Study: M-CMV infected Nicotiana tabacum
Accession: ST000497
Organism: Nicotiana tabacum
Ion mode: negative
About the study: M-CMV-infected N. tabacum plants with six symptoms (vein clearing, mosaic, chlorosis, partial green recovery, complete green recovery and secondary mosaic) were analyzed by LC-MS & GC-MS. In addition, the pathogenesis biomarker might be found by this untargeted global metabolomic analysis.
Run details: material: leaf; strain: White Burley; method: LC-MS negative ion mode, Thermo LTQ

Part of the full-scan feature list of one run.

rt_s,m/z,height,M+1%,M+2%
373,154.2,1.1e3,-,-
373,902.8,1.1e3,-,-
373,639.8,1.0e3,-,-
373,583.7,1.0e3,-,-
373,786.8,9.7e2,-,-
373,465.5,9.2e2,-,-
374,683.6,4.8e3,49,-
374,803.4,4.3e3,-,-
374,845.2,4.1e3,-,-
374,773.0,3.1e3,-,-
374,685.6,3.0e3,27,-
374,397.4,2.8e3,-,-
374,749.7,2.8e3,-,-
374,776.5,2.5e3,-,-
374,153.1,2.4e3,-,-
374,750.7,2.4e3,-,-
374,919.7,2.0e3,76,-
374,626.6,1.8e3,-,-
374,271.4,1.7e3,-,-
374,677.6,1.7e3,-,-
374,610.4,1.6e3,-,-
374,855.7,1.6e3,-,-
374,755.6,1.5e3,-,-
374,85.1,1.5e3,-,-
374,482.4,1.3e3,-,-
374,981.6,1.1e3,-,-
374,233.2,1.1e3,-,-
374,801.6,1.1e3,-,-
374,309.4,9.7e2,-,-
374,905.6,9.5e2,-,-
374,989.1,9.4e2,-,-
374,551.5,8.0e2,-,-
374,361.4,7.4e2,-,-
374,803.7,3.7e3,-,-
374,849.4,2.9e3,30,-
374,753.4,2.8e3,67,-
374,668.8,1.9e3,-,-
374,906.8,1.9e3,-,-
374,627.6,1.7e3,-,-
374,973.1,1.5e3,-,-
